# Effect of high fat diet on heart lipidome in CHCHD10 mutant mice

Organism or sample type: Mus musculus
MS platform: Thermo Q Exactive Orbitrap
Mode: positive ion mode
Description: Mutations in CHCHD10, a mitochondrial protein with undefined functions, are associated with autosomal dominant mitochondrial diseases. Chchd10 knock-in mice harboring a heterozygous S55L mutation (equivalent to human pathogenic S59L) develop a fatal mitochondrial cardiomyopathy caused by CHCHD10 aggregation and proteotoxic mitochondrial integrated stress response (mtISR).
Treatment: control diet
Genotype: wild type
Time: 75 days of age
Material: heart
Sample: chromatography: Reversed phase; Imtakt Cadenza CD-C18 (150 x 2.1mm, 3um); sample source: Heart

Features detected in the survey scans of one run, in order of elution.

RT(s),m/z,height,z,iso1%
1371,902.8157,4.0e5,-,-
1371,1189.7636,3.9e5,-,-
1371,699.5940,3.8e5,-,-
1372,860.7325,2.4e6,1,67
1372,886.7479,1.2e6,1,64
1372,891.7826,5.1e5,-,-
1372,385.2730,4.6e5,-,-
1372,837.6786,4.3e5,-,-
1373,828.6492,4.8e6,1,58
1373,601.4670,1.1e6,-,-
1373,1028.8018,1.0e6,1,74
1373,910.7489,8.1e5,1,54
1373,936.7643,6.4e5,1,84
1373,908.7887,4.3e5,1,61
1373,661.9508,3.7e5,-,-
1373,962.7801,3.5e5,-,-
1373,565.5671,3.5e5,-,-
1373,647.5960,3.4e5,1,48
1374,682.6337,1.2e6,1,51
1374,794.6191,1.1e6,-,-
1374,708.6488,8.0e5,1,52
1374,810.6589,7.7e5,-,-
1374,934.8051,7.1e5,1,68
1374,852.5167,6.1e5,1,74
1374,793.6125,5.2e5,-,-
1374,726.6954,4.4e5,-,-
1374,1054.8165,4.3e5,-,-
1374,589.5203,3.4e5,-,-
1375,664.6596,4.2e6,1,47
1375,684.6126,2.1e6,1,57
1375,892.7173,1.6e6,1,77
1375,696.6857,1.2e6,1,47
1375,754.6699,1.0e6,1,54
1375,636.5551,9.4e5,1,45
1375,836.6763,5.1e5,-,-
1377,1068.3479,3.9e6,1,105
1377,646.6486,2.8e6,1,47
1377,653.5478,7.1e5,1,33
1377,1182.9264,5.6e5,1,91
1377,866.7783,5.0e5,1,65
1377,862.6930,4.7e5,1,72
1377,820.7370,3.1e5,-,-
1378,736.6438,3.4e6,1,73
1378,710.6286,3.3e6,1,64
1378,762.6598,2.6e6,1,54
1378,782.6440,1.2e6,1,50
1378,615.5339,9.8e5,-,-
1378,622.6492,6.4e5,1,64
1378,888.7073,5.1e5,1,51
1378,784.6999,3.2e5,-,-
1378,677.5488,3.2e5,-,-
1378,820.8459,3.2e5,-,-
1379,810.7172,2.2e6,-,-
1379,549.4874,1.0e6,-,-
1379,958.7862,1.0e6,1,63
1379,825.6754,8.0e5,1,72
1379,892.7946,7.8e5,1,86
1379,1187.7493,6.4e5,-,-
1379,913.7664,6.3e5,-,-
1379,1004.8032,5.2e5,1,92
1379,969.8349,4.6e5,-,-
1379,919.8139,4.0e5,-,-
1379,688.6319,3.3e5,-,-
1379,704.6564,3.2e5,-,-
1379,730.6689,3.1e5,-,-
1380,836.7315,3.5e6,1,70
1380,1042.8195,2.6e6,1,67
1380,809.4902,2.6e6,1,30
1380,722.6646,2.3e6,1,57
1380,636.7012,4.7e5,-,-
1380,939.7824,4.5e5,1,79
1380,964.7939,3.6e5,-,-
1381,605.5396,7.3e5,-,-
1382,464.4331,1.5e6,-,-
1382,423.2887,1.4e6,-,-
1382,950.7325,7.8e5,-,-
1384,739.5657,6.4e6,1,60
1384,838.6680,5.1e6,-,-
1384,685.5189,4.9e6,1,51
1384,327.3041,4.8e6,-,-
1384,575.4086,4.3e6,-,-
1384,395.3667,4.1e6,1,17
1384,617.4554,4.0e6,1,48
1384,796.7079,4.0e6,-,-
1384,563.4094,3.5e6,1,25
1384,631.4711,3.5e6,-,-
1384,576.4127,3.1e6,-,-
1384,463.4295,2.6e6,-,-
1384,427.2841,2.5e6,-,-
1384,781.6115,2.4e6,-,-
1384,796.6932,2.3e6,-,-
1384,657.4874,2.3e6,1,67
1384,285.2575,2.1e6,-,-
1384,341.3201,2.1e6,-,-
1384,453.2995,2.0e6,-,-
1384,543.4923,1.8e6,-,-
1384,381.3513,1.7e6,-,-
1384,313.2887,1.2e6,-,-
1384,796.7304,1.2e6,-,-
1384,325.2890,9.2e5,-,-
